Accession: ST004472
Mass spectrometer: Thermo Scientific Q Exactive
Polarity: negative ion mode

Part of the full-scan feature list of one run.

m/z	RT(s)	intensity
233.150	693	2.1e5
117.115	693	2.0e5
254.106	693	1.6e5
95.980	693	1.5e5
331.118	693	1.3e5
221.154	693	1.2e5
205.004	693	1.2e5
192.061	693	1.0e5
289.108	693	1.0e5
319.127	693	9.7e4
315.113	693	8.9e4
96.977	693	8.0e4
123.945	693	7.5e4
208.006	693	6.8e4
379.091	693	6.1e4
329.152	693	5.5e4
157.050	693	5.5e4
260.007	693	5.4e4
128.045	693	4.7e4
203.869	694	1.3e5
205.867	694	1.3e5
200.054	694	1.0e5
173.004	694	6.5e4
280.078	694	5.6e4
168.030	694	4.9e4
116.085	696	2.7e5
174.030	696	1.8e5
157.098	696	8.3e4
176.027	696	5.8e4
116.062	697	2.4e5
171.066	697	1.9e5
148.906	697	1.5e5
166.983	697	1.4e5
132.900	697	1.0e5
356.171	697	9.6e4
238.067	697	8.5e4
139.043	697	6.6e4
176.983	697	6.4e4
173.056	697	6.3e4
120.020	697	6.1e4
78.919	697	5.0e4
73.029	698	4.3e5
225.015	698	2.7e5
210.931	698	1.9e5
114.056	698	9.5e4
127.076	698	8.1e4
137.892	698	6.6e4
188.905	698	6.3e4
94.925	698	5.7e4
290.037	698	5.2e4
80.917	698	5.0e4
252.978	701	6.3e4
192.911	701	4.5e4
154.947	703	3.2e5
286.912	703	7.5e4
201.049	703	6.6e4
209.934	703	6.1e4
173.957	703	6.0e4
174.954	703	5.0e4
236.953	704	2.4e5
195.906	704	1.3e5
224.056	704	8.3e4
278.000	706	2.7e5
250.981	706	1.4e5
313.931	706	1.2e5
232.924	706	6.2e4
176.983	706	4.3e4
116.032	707	4.4e5
165.019	707	2.7e5
181.009	707	1.2e5
272.883	707	7.8e4
143.991	707	6.2e4
173.957	707	4.5e4
99.006	708	2.6e5
196.994	708	2.1e5
204.970	708	5.8e4
125.944	708	4.6e4
187.097	710	1.4e5
148.906	710	8.4e4
320.047	710	7.6e4
256.995	710	7.5e4
246.981	710	5.1e4
347.140	711	8.5e4
348.139	713	3.2e5
116.972	713	1.4e5
141.070	713	7.6e4
118.969	713	6.5e4
140.964	713	4.5e4
285.001	714	2.5e5
312.988	714	1.5e5
534.222	714	6.0e4
160.089	716	1.3e5
289.050	716	1.2e5
207.058	716	9.1e4
283.141	716	8.1e4
475.132	716	7.8e4
407.136	716	7.5e4
150.002	716	6.4e4
240.155	716	5.1e4
158.033	716	4.3e4
145.030	717	8.5e4
469.224	717	6.0e4
145.050	717	4.4e4
143.023	718	3.5e5
470.227	718	3.2e5
87.027	718	3.1e5
247.949	718	8.7e4
185.046	718	8.2e4
72.009	718	5.5e4
223.155	720	2.2e5
248.195	720	1.8e5
301.152	720	9.2e4
379.379	720	9.1e4
251.097	720	6.8e4
246.065	720	6.5e4
220.153	720	5.5e4
217.105	720	4.8e4
76.039	721	4.4e5
212.834	721	3.4e5
225.054	721	2.0e5
156.027	721	1.7e5
158.939	721	1.6e5
270.092	721	7.3e4
136.101	721	7.1e4
118.000	723	3.9e5
343.065	723	2.1e5
334.127	723	1.8e5
277.087	723	1.7e5
564.233	723	1.4e5
377.138	723	1.4e5
402.107	723	1.3e5
249.068	723	9.6e4
343.074	723	9.5e4
216.830	723	9.4e4
382.145	723	9.1e4
281.037	723	7.1e4
265.002	723	6.9e4
215.015	723	6.4e4
433.160	723	6.1e4
373.125	723	5.7e4
274.087	723	5.4e4
118.081	724	4.8e5
123.091	724	4.2e5
167.133	724	3.5e5
196.061	724	3.3e5
105.072	724	3.0e5
281.107	724	2.7e5
149.112	724	2.5e5
184.152	724	2.4e5
371.385	724	2.4e5
401.115	724	1.9e5
205.051	724	1.2e5
174.037	724	1.1e5
275.108	724	1.1e5
258.073	724	7.6e4
90.046	724	7.2e4
244.214	724	7.2e4
154.123	724	7.1e4
90.028	724	7.0e4
279.058	724	6.9e4
403.086	724	6.9e4
89.069	724	5.1e4
219.007	724	4.3e4
72.993	725	4.8e5
267.079	725	3.3e5
214.072	725	1.4e5
75.063	725	8.6e4
326.097	725	7.7e4
267.066	725	7.2e4
305.023	725	7.0e4
402.161	725	6.7e4
479.258	727	3.8e5
77.015	727	2.9e5
91.058	727	2.8e5
365.146	727	2.1e5
215.033	727	1.4e5
156.066	727	1.2e5
185.112	727	1.0e5
154.001	727	8.4e4
92.024	727	7.2e4
239.077	728	2.3e5
222.943	728	2.2e5
230.078	728	1.1e5
89.991	728	8.4e4
102.046	730	4.5e5
166.997	730	4.1e5
243.090	730	3.7e5
105.004	730	3.6e5
369.153	730	3.3e5
183.994	730	2.8e5
148.997	730	2.8e5
232.076	730	2.7e5
370.934	730	2.6e5
222.944	730	2.0e5
365.139	730	1.3e5
136.001	730	1.1e5
168.069	730	1.0e5
147.048	730	1.0e5
116.025	730	8.6e4
397.156	730	8.1e4
309.132	731	4.8e5
117.033	731	4.6e5
104.062	731	4.0e5
370.931	731	3.2e5
219.046	731	2.7e5
119.035	731	2.3e5
430.177	731	1.8e5
278.118	731	1.7e5
130.041	731	1.7e5
76.028	731	1.7e5
211.072	731	1.5e5
138.056	731	1.0e5
180.041	731	7.7e4
219.945	731	5.1e4
153.059	732	4.9e5
219.009	732	3.9e5
77.015	732	3.3e5
316.170	732	3.2e5
228.082	732	2.8e5
120.045	732	2.4e5
413.115	732	2.2e5
99.027	732	1.9e5
113.024	732	1.5e5
165.059	732	1.4e5
378.909	732	1.1e5
138.067	732	1.0e5
407.136	732	9.7e4
350.155	732	9.6e4
222.054	732	8.8e4
480.262	732	8.5e4
308.128	732	7.3e4
395.105	732	6.9e4
377.145	734	4.9e5
186.077	734	3.6e5
125.052	734	3.1e5
86.051	734	2.8e5
88.039	734	2.5e5
564.233	734	2.1e5
261.092	734	1.9e5
93.034	734	1.2e5
161.045	734	8.1e4
116.033	734	7.8e4
120.057	735	4.8e5
167.135	735	4.1e5
105.072	735	3.5e5
184.153	735	3.1e5
149.113	735	2.8e5
89.015	735	2.7e5
371.389	735	2.6e5
121.032	735	2.4e5
327.087	735	2.3e5
223.156	735	2.0e5
229.066	735	1.9e5
152.055	735	1.5e5
136.102	735	1.4e5
317.117	735	1.2e5
159.077	735	1.2e5
182.066	735	1.2e5
244.216	735	1.1e5
222.059	735	9.3e4
143.035	735	9.1e4
116.034	735	6.9e4
227.086	736	4.6e5
74.003	736	3.5e5
214.833	736	2.3e5
564.224	736	1.8e5
107.042	736	1.7e5
248.196	736	1.3e5
379.381	736	1.2e5
287.090	736	1.0e5
144.030	736	9.6e4
116.111	736	8.7e4
199.055	736	8.6e4
71.013	736	8.4e4
223.138	736	8.0e4
154.123	736	7.6e4
93.040	736	6.9e4
243.081	738	1.7e5
453.162	738	1.2e5
232.013	738	9.8e4
307.113	738	9.6e4
267.000	738	6.4e4
216.830	738	6.3e4
130.134	738	5.3e4
212.068	739	2.9e5
152.046	739	1.9e5
201.071	739	1.2e5
134.036	739	1.0e5
181.054	739	9.5e4
219.175	739	7.9e4
109.040	739	7.0e4
563.229	739	5.3e4
121.014	739	5.0e4
221.158	741	4.2e5
72.993	741	4.2e5
197.039	741	1.6e5
223.157	741	1.4e5
379.383	741	9.3e4
378.913	741	8.0e4
106.041	741	7.7e4
144.066	741	6.9e4
116.112	741	6.4e4
122.024	741	5.7e4
221.800	741	4.7e4
331.114	741	4.6e4
165.019	742	3.0e5
143.023	742	3.0e5
183.060	742	2.9e5
262.123	742	1.3e5
322.144	742	1.1e5
168.041	742	9.9e4
137.027	742	9.8e4
248.197	742	9.7e4
298.099	742	9.6e4
108.029	742	6.9e4
400.155	742	5.9e4
96.009	742	5.8e4
425.068	742	5.7e4
166.026	742	4.8e4
223.798	742	4.8e4
289.050	743	1.3e5
393.141	743	1.2e5
134.866	743	1.1e5
247.948	743	8.5e4
256.236	743	8.4e4
207.058	743	8.4e4
74.015	743	6.8e4
331.097	743	6.3e4
116.034	743	5.9e4
244.113	745	3.3e5
475.133	745	7.1e4
377.130	745	5.8e4
265.075	745	5.7e4
216.900	745	4.4e4
134.865	746	1.7e5
136.863	746	7.4e4
184.997	748	1.9e5
285.001	748	1.6e5
116.972	748	1.4e5
245.043	748	9.5e4
346.116	748	6.0e4
392.140	748	4.4e4
112.985	749	1.1e5
236.045	749	6.7e4
165.050	749	5.8e4
368.096	749	4.5e4
173.082	751	6.3e4
135.971	752	1.9e5
234.048	752	1.8e5
116.035	752	4.4e4
261.067	753	2.8e5
186.103	753	2.5e5
87.020	753	5.4e4
155.874	753	5.2e4
246.056	755	1.3e5
219.037	755	1.2e5
192.958	755	7.4e4
155.027	755	5.0e4
122.025	755	4.8e4
326.049	755	4.6e4
141.070	756	8.5e4
118.969	756	5.0e4
233.053	756	4.9e4
221.034	756	4.9e4
148.906	762	9.9e4
95.980	764	8.7e4
119.947	765	7.8e4
240.964	767	6.6e4
140.964	768	8.3e4
210.931	768	8.2e4
181.009	770	1.2e5
208.934	771	2.1e5
381.107	771	5.1e4
359.125	773	3.9e5
97.041	774	9.7e4
301.135	774	6.7e4
200.029	774	6.4e4
197.054	775	1.1e5
204.970	780	9.3e4
173.957	780	7.6e4
145.014	781	2.1e5
357.109	783	1.7e5
246.981	783	8.3e4
143.991	784	1.3e5
99.006	786	3.2e5
90.971	786	1.6e5
338.998	786	6.9e4
80.917	786	4.9e4
256.995	787	2.5e5
115.003	787	9.9e4
141.070	787	9.8e4
236.992	787	6.2e4
132.982	789	3.6e5
299.006	789	2.7e5
313.931	789	1.9e5
223.020	789	1.2e5
283.028	789	9.4e4
381.009	789	9.0e4
374.992	789	7.2e4
322.967	789	7.1e4
